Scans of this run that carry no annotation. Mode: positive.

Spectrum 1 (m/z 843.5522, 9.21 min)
strong (>30%): 843.5590 841.5812 841.0789
medium (5-30%): 841.9169 821.0487 820.5596 87.0444
weak (<5%): 841.1883 840.9030 840.6083 840.5602 840.2674 839.9193 839.6019 822.0479 821.5517 649.4246 475.2860 365.1291 337.1043 316.2083 287.1839 203.1274 200.1229 175.1313 117.0895 99.0795 81.0324

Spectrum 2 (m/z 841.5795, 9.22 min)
strong (>30%): 841.5847 87.0439
medium (5-30%): 839.9221 839.5712 839.0960 838.6074 837.6194 821.5573 821.0675 820.5613 796.5366 792.5403 763.5037 747.5016 559.3842 532.3455 527.4036 341.1989 337.1091 287.1895 279.1969 233.1729 203.1252 200.1216 175.1323 157.1185 145.0855 117.0907

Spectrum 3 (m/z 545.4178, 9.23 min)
strong (>30%): 545.4150 233.1135
medium (5-30%): 543.4048 527.4450 337.1026 235.1346 177.1093
weak (<5%): 507.2944 487.2682 484.9632 263.1896 263.1591 261.1424 260.1966 259.1808 234.1149 231.0962 223.1435 171.1159 163.0746 157.0877 151.1186 143.0848 135.1198 127.0738 120.9943 95.0779 81.0334

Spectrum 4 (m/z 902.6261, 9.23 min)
strong (>30%): 902.6216
medium (5-30%): 900.6523 900.1384 899.6758 898.6724 795.5469 679.4708 621.4186 505.3362 117.0915 99.0802
weak (<5%): 816.0399 738.5148 587.5469 564.3701 563.3765 503.3223 447.2977 425.3031 293.2054 244.1674 233.1761 233.1587 175.1317 131.0365 115.0752 101.0976 87.0462

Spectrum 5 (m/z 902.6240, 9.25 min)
strong (>30%): 902.6239
medium (5-30%): 900.6452 900.5860 900.1472 899.6735 899.6273
weak (<5%): 899.1485 898.6672 853.5816 795.5446 737.5041 680.4608 679.4578 622.3901 603.4128 563.3765 561.3408 505.3415 447.3000 331.2249 313.2028 203.1285 175.1337 157.1056 117.0921 115.0742 99.0805 81.0312

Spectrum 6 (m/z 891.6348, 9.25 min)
strong (>30%): 889.6605 679.4567 621.4207 563.3845 505.3317 302.2075 291.2175 273.1877 244.1649 233.1763 175.1314 117.0913 115.0747 99.0803 87.0450
medium (5-30%): 888.6107 887.6691 887.6018 795.5496 738.5121 737.5013 447.2971 389.2534 365.1332 360.2461 331.2299 299.7247 215.1414

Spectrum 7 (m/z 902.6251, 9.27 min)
strong (>30%): 902.6249
medium (5-30%): 900.6491 900.1452
weak (<5%): 900.0727 899.6636 899.1411 898.6649 891.6398 854.5769 853.5896 796.5554 795.5509 737.4990 679.4532 621.4222 563.3734 505.3376 447.2939 445.2775 389.2476 302.2106 244.1664 233.1762 175.1322 157.1232 117.0894 99.0798 81.0305

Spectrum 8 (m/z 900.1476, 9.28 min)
strong (>30%): 900.1475 679.4594
medium (5-30%): 898.1727 897.6565 853.5920 795.5402 738.5026 737.5015 622.4262 621.4183 564.3777 563.3782 505.3339 503.3189 447.2947 445.2769 389.2492 331.2119 329.1935 313.1997 233.1729 214.1389 175.1329 157.1243 117.0907 115.0746 99.0803 87.0434

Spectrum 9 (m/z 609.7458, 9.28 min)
strong (>30%): 609.7480
medium (5-30%): 117.0897
weak (<5%): 607.4846 563.3845 525.8534 506.3484 505.3318 447.2867 409.2697 345.2321 331.2274 321.1962 307.2245 287.2085 273.1882 248.1664 247.8300 244.1727 233.1793 215.1484 200.1208 186.1201 175.1349 151.1144 99.0792 99.0478 81.0322

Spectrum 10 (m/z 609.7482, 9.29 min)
strong (>30%): 609.7478
medium (5-30%): 447.2902 267.1808
weak (<5%): 607.4682 574.4003 563.3738 545.3484 505.3311 467.3155 411.3610 408.7636 389.2533 380.2518 371.2438 331.2270 305.8725 273.1765 247.8316 233.1760 215.1468 186.1216 175.1322 117.0901 99.0798 87.0446 81.0300

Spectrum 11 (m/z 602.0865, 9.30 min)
strong (>30%): 447.2953 409.2610 389.2521 371.2431 319.1903 267.1753 248.1662 247.8306 186.1248 175.1337 117.0898 81.0319
medium (5-30%): 599.7364 583.3971 563.3728 525.3568 516.3553 505.3400 467.3140 413.3835 351.2328 325.8862 325.2148 302.2022 244.1663 233.1720 157.1052 99.0781

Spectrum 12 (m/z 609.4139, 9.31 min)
strong (>30%): 609.4143
medium (5-30%): 247.8304 117.0905
weak (<5%): 576.5861 563.3811 561.3602 525.3551 505.3295 447.2939 445.2776 400.2636 389.2564 371.2365 331.2085 273.1686 267.1819 255.1646 157.1243 157.1001 153.0922 87.0435 81.0314

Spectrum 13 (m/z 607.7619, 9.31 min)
strong (>30%): 605.3949 604.4173 563.3826 505.3311 467.3097 448.2991 447.2958 438.2895 273.1867 267.1768 247.8315 244.1656 233.1771 215.1477 186.1266 185.1179 157.1283 157.1042 117.0901 101.0944 81.0298
medium (5-30%): 604.4703 603.4018 380.2455 351.2213 175.1328 156.0981 99.0813

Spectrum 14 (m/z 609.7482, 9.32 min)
strong (>30%): 609.7490
medium (5-30%): 247.8296
weak (<5%): 564.3795 563.3760 505.3389 496.3363 467.8081 447.2924 438.2882 409.2630 389.2520 383.2655 380.2460 325.2194 322.2034 305.8695 286.8647 273.1899 267.1772 233.1746 215.1497 186.1230 175.1366 157.1027 117.0932 99.0779 81.0320

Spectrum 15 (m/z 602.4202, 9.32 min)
strong (>30%): 599.4422 505.3388 496.3275 447.2906 438.2928 389.2544 371.2419 331.2224 313.1968 302.2076 273.1867 248.1666 247.8302 215.1434 186.1241 175.1359 166.1272 157.1097 117.0914 101.0972 99.0788 81.0315
medium (5-30%): 599.3943 525.3422 467.3194 409.2760 244.1690 228.8243

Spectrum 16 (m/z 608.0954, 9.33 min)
strong (>30%): 563.3750 505.3340 447.2903 438.2802 409.2659 380.2432 325.2136 286.8585 267.1769 248.1664 247.8317 244.1640 233.1763 228.8195 215.1467 186.1236 117.0882
medium (5-30%): 496.3338 467.8112 467.3036 448.2966 380.7531 313.2045 302.2097 157.1223 99.0805 81.0308

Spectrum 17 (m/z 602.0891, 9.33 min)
strong (>30%): 599.4171 563.3754 505.3376 467.3143 447.2934 445.2769 438.2855 409.7692 409.2655 389.2504 351.2247 331.2113 305.8756 302.2079 286.8564 273.1851 267.1756 247.8314 244.1672 233.1745 215.1444 186.1245 175.1337 157.1213 117.0911 108.0842 99.0803 81.0304

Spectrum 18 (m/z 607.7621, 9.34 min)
strong (>30%): 607.7641 605.4432 605.4023 604.4048 563.3764 545.3621 505.3324 487.3336 467.3100 448.2969 447.2947 438.2902 389.2558 325.2226 313.1992 305.8665 273.1858 267.1784 248.1683 247.8319 233.1764 215.1461 186.1251 175.1320 157.1052 117.0909 99.0804 81.0315

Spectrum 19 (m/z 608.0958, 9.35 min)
strong (>30%): 605.4053 602.4155 564.3781 563.3773 505.3284 448.3016 447.2954 438.2889 409.2681 389.2504 380.2574 351.2326 331.2039 305.8730 286.8575 273.1901 267.1757 248.1646 206.1403 186.1222 177.1197 175.1338 157.1211 157.1039 117.0917 99.0811 87.0428 81.0319

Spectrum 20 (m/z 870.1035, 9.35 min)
strong (>30%): 870.1010 849.5789 593.2774 592.2680 533.2556 87.0441
medium (5-30%): 868.1284 867.9341 867.6319 866.6076 851.0961 850.5759 850.0810 649.4199 594.2803 545.3674 534.2607 531.2444 519.2366 505.3373 461.2299 460.2239 459.2204 447.2222 365.1357 203.1288 175.1329 117.0922

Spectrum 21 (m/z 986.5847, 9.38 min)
strong (>30%): 903.6263 903.1260 902.6257
medium (5-30%): 904.6311 904.1253
weak (<5%): 984.6348 983.6620 982.6042 982.1177 965.0864 905.1547 904.8275 904.0215 903.7228 903.3427 903.0279 902.7896 902.5054 902.1052 901.6357 901.5635 901.1429 897.7805 730.5364 621.4149 186.1264 175.1589 99.0811

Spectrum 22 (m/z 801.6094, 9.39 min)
strong (>30%): 801.6069
medium (5-30%): 799.5925 798.6042 797.6674 233.1728 228.2051 117.0882
weak (<5%): 799.6558 797.6152 763.6274 744.4811 739.5947 719.5058 717.4662 532.3691 515.3333 487.3079 475.2799 317.8914 291.2144 273.1902 262.2158 235.1666 229.1418 183.0840 175.1368 87.0434 81.0324

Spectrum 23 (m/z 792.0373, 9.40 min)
strong (>30%): 792.0275 789.5608 789.0473 227.2006 157.1209 87.0451
medium (5-30%): 790.2968 790.0586 788.5433 788.0567 775.5640 663.4465 505.3132 485.8734 453.2790 452.2553 250.1993 235.1678 215.1615 215.1326 206.1355 177.1157 175.1300 158.1231 149.1293 117.0879 99.0821 81.0313

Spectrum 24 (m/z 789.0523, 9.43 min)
strong (>30%): 789.0635 787.0389 786.5454 786.0088 785.5171 768.5391 175.1350 157.1250
medium (5-30%): 769.0298 762.5083 747.4933 740.0038 629.4849 527.3481 503.3249 501.3083 466.3067 445.2318 436.9795 235.1644 233.1766 211.0901 166.0977 123.0948 117.0902 106.1445 99.0790 87.0430

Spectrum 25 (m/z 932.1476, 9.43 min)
strong (>30%): 932.1494
medium (5-30%): 930.6367 930.1642 929.6672 929.1669 928.6595 928.6296 880.6152 621.4243 615.4715 117.0921 101.0712
weak (<5%): 928.1783 927.7185 927.6220 924.8345 880.9538 880.2887 737.4897 589.4407 482.9984 389.2614 368.2723 365.1323 331.2169 231.1618 175.1311 101.0552

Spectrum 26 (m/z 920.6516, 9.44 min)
strong (>30%): 917.6301 917.1172 916.6089 795.5544 789.9874 677.9769 621.4133 339.9376 273.1885 272.1804 233.1760 186.1243 175.1322 117.0928 115.0750 81.0315
medium (5-30%): 918.9813 911.6305 737.4977 679.4661 678.9778 563.3773 447.2998 387.2297 360.2625 291.2168 157.1211 157.0993

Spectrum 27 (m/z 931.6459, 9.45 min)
strong (>30%): 931.6479
medium (5-30%): 929.6674 929.1642
weak (<5%): 929.1082 928.6466 928.1558 927.6306 880.9292 880.6130 853.5818 796.5557 795.5571 737.5046 679.4592 648.4286 622.4221 621.4347 589.4401 506.3292 505.3321 447.2887 429.2762 389.2522 244.1718 233.1741 175.1337 117.0928 99.0790

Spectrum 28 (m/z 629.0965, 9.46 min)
strong (>30%): 629.0952
medium (5-30%): 627.4631 626.4916 625.5049 621.4238 563.3757 438.2900 117.0901 81.0329
weak (<5%): 627.5230 626.3100 571.5287 505.3522 448.2899 447.2912 445.2952 411.3566 371.2437 343.1826 331.2249 325.1994 321.3164 273.1880 247.8349 233.1764 186.1253 175.1293 87.0462

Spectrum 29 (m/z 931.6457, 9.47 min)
strong (>30%): 931.6471
medium (5-30%): 929.6747 929.1708 928.6687
weak (<5%): 928.3118 928.1641 927.6582 921.6485 912.6359 911.6337 853.5757 796.5513 795.5459 793.5281 738.5070 737.4940 680.4727 679.4540 621.4190 564.3875 563.3710 505.3331 447.2903 389.2492 244.1678 233.1763 117.0886 99.0823

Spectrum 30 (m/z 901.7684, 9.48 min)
strong (>30%): 901.7700
medium (5-30%): 899.7939 899.2901 879.2647 878.7667 87.0610
weak (<5%): 899.4520 898.8359 897.8464 880.7785 880.2474 879.7704 842.4161 842.0764 841.7312 737.6400 447.3824 417.3264 360.3214 355.3100 269.7111 233.2200 203.1698 200.1641 175.1666 145.1134 117.1080 99.0985

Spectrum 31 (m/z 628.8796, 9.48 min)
strong (>30%): 628.8798
medium (5-30%): 625.6143 447.3797 267.2336 117.1118 99.0999
weak (<5%): 626.6234 621.5342 564.4761 563.4890 545.9767 505.4263 467.8943 445.3615 409.3507 389.3328 331.2874 321.3950 305.9330 273.7406 247.8793 215.1900 206.1774 186.1609 175.1660 108.1055 81.0450

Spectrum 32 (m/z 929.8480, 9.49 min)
strong (>30%): 929.8463
medium (5-30%): 928.3329 927.8829 927.3683 926.8605 926.8135 920.8364 912.8106 911.7988 854.7510 853.7566 795.6918 793.6871 738.6507 737.6375 680.5925 679.5908 622.5458 621.5344 563.4865 505.4294 447.3748 389.3234 215.1911 175.1670 117.1136 101.1133 99.0961

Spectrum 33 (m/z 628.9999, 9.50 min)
strong (>30%): 629.0005
medium (5-30%): 186.1956 117.1335
weak (<5%): 625.7333 621.6633 563.5919 505.5286 496.5243 467.4876 466.4792 447.4638 438.4538 409.9195 409.4255 389.4104 371.3824 344.6966 325.3495 305.9869 273.2941 267.2793 247.9253 233.2643 228.9012 215.2220 175.1991 101.1337 81.0624

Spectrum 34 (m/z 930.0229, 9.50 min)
strong (>30%): 930.0261
medium (5-30%): 928.5002 928.0517 927.5507 927.0363 911.9711 854.9095 853.9146 796.8495 795.8429 738.7880 737.7853 680.7243 679.7182 677.7025 622.6555 621.6575 564.5960 563.5910 561.5750 505.5250 447.4613 445.4492 389.3993 331.3299 175.1998 117.1361 115.1201

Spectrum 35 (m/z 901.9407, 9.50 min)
strong (>30%): 901.9415 899.9641
medium (5-30%): 899.4627 879.4285 878.9350 87.0768
weak (<5%): 899.3452 899.0067 898.4968 897.9872 880.4339 879.9163 856.9258 853.9129 842.2411 738.7806 591.5984 533.5314 531.5172 417.4048 415.3989 287.2959 229.2290 200.1968 175.2052 115.1188 101.1327 81.0624

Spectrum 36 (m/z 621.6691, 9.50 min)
strong (>30%): 619.7233 619.6049 447.4623 389.4005 273.2901 267.2804 247.9205 186.1954 157.1823 117.1359
medium (5-30%): 618.9741 563.5953 525.5525 505.5347 467.4891 438.4539 437.9514 429.4447 409.4292 380.3861 331.3367 307.3058 215.2297 175.1999 137.1599 115.1184 99.1174 81.0621

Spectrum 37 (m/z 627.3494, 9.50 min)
strong (>30%): 627.3435 625.7410 622.6805 622.0024 621.6558 619.6525 563.5923 447.4632 389.3995 380.3918 325.3490 313.3185 306.3207 305.9934 286.9639 273.7911 273.2910 247.9255 244.2581 233.2620 215.2293 186.1940 175.1996 157.1815 117.1358 99.1183 81.0626

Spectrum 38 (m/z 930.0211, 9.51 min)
strong (>30%): 930.0217
medium (5-30%): 928.5071 928.0488 927.5363 927.0320 926.0133 921.5027 911.9716 853.9095 795.8489 737.7815 679.7166 621.6510 563.5937 505.5347 447.4624 389.4006 175.1994 117.1357
weak (<5%): 927.9832 854.9215 796.8428 738.7918 564.5908 331.3404 313.3174 233.2650 99.1167

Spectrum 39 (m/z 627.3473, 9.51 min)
strong (>30%): 625.7371 622.6720 621.6592 619.6381 563.5872 506.5272 505.5277 496.5186 467.4905 447.4639 438.4541 409.4243 389.3979 371.3840 305.9839 302.3289 286.9699 273.7899 273.2943 267.2791 247.9211 244.2567 233.2631 228.9084 215.2268 186.1945 117.1364 99.1156

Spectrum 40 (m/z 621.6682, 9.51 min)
strong (>30%): 619.7276 619.6607 619.6097 619.3145 618.9744 563.5923 505.5266 467.4862 447.4637 438.4546 409.4226 389.3978 371.3850 331.3317 273.2900 267.2764 247.9257 244.2590 233.2624 215.2295 186.1940 175.2003 157.1794 117.1354 115.1189 108.1281 99.1179 81.0609

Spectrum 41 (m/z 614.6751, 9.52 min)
strong (>30%): 611.6271 215.2301 175.1976 166.1879 137.1585 117.1355 115.1184 108.1259 87.0770
medium (5-30%): 612.1226 505.5158 448.4684 447.4614 389.4052 333.3273 309.3475 291.3264 273.2855 234.2670 233.2670 206.2092 195.8830 195.2238 186.1944 157.1814 118.1382 99.1182 81.0608

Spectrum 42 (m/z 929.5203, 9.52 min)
strong (>30%): 929.5192
medium (5-30%): 927.5466 927.0385 921.0084 911.9726 853.9091 796.8524 795.8444 738.7886 737.7877 680.7201 679.7194 622.6564 621.6552 563.5919 505.5264 447.4633 389.4015 273.2887 175.2008 117.1347
weak (<5%): 921.5063 619.6359 564.5914 506.5301 244.2598 233.2650 101.1349

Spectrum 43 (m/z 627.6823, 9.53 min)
strong (>30%): 627.6860 625.7382 621.6550 563.5936 561.5738 505.5237 496.5124 467.4861 447.4637 438.4535 409.4222 380.3905 345.0365 317.2893 305.9837 286.9668 273.2921 267.2839 247.9255 233.2633 215.2279 186.1925 175.2008 157.1823 117.1352 101.1342 99.1182 81.0616

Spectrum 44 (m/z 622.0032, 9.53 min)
strong (>30%): 619.9850 619.6014 619.3120 618.9764 563.5926 505.5290 487.5122 467.4842 447.4604 438.4550 409.4229 389.3990 380.3871 331.3397 302.3247 273.2946 267.2806 248.2589 247.9243 244.2579 186.1945 175.1981 157.1632 117.1341 115.1176 99.1183 87.0762 81.0611

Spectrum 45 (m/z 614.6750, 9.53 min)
strong (>30%): 505.5294 447.4659 244.2613 233.2627 215.2324 186.1964 175.1989 166.1899 117.1346 115.1192 108.1269 87.0765 81.0606
medium (5-30%): 612.6351 611.7016 611.6238 389.3995 319.3102 302.3315 273.2918 262.2926 195.8785 195.2251 185.1889 157.1797 137.1586 101.1341 99.1185

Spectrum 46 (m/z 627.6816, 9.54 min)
strong (>30%): 627.6888 625.7427 621.6575 563.5933 505.5324 496.5186 447.4606 438.4570 380.3898 325.3413 317.2961 305.9871 302.3229 273.2885 267.2764 247.9260 244.2583 233.2623 215.2288 186.1957 175.1998 117.1356 99.1182 81.0621
medium (5-30%): 467.4876 380.8945 325.6814 255.2522

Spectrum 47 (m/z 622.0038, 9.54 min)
strong (>30%): 619.6671 619.6007 619.3185 618.9786 563.5906 505.5294 447.4625 438.4547 409.4188 389.4011 380.3934 267.2784 247.9248 233.2645 215.2276 175.1998 117.1363 99.1180 81.0616
medium (5-30%): 619.6378 496.5225 467.9913 467.4899 409.9257 331.3396 313.3207 248.2569 157.1848

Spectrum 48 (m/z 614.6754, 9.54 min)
strong (>30%): 505.5253 233.2637 215.2288 195.2233 186.1953 175.2000 137.1598 117.1352 108.1258 99.1177 87.0770
medium (5-30%): 612.6325 612.1234 611.6163 563.5870 447.4575 389.3984 273.2895 253.9441 244.7596 244.2573 234.2671 195.8778 166.1934 157.1838 115.1199 101.1342 81.0622

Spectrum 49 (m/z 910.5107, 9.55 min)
strong (>30%): 291.3280 262.2959 233.2647 175.1996 157.1821 117.1347 115.1197 108.1263 99.1183 87.0768
medium (5-30%): 893.9437 541.5992 417.4067 378.4246 367.4087 349.3921 320.8651 320.3602 289.3142 251.2780 215.2513 215.2280 204.2311 195.2240 173.1833 166.1878 101.1360 81.1004

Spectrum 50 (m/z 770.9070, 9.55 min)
strong (>30%): 753.8924 752.8900 590.7746 572.7584
medium (5-30%): 770.9159 767.8591 767.8243 754.8995 608.7905 592.7803 591.7776 574.7700 573.7573 560.7568 233.2661 195.2221 175.1973 159.2004 157.1821 117.1359 101.1100 87.0771
weak (<5%): 769.1559 768.8276 487.4950 368.4521 161.1843 101.1359

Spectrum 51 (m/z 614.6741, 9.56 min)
strong (>30%): 505.5289 233.2626 215.2337 186.1928 175.1995 166.1900 137.1583 117.1353 115.1195 108.1275 87.0770
medium (5-30%): 612.6357 611.6218 563.5876 447.4629 389.3978 349.3897 331.3358 291.3283 279.3080 273.2940 254.2742 204.2327 195.8787 195.2233 157.1832 99.1194 81.0606

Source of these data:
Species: Homo sapiens
Mass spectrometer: maXis
Sample: material: feces
Project: Danone fermentation study
Tags: fecal, fermentation, fermented foods
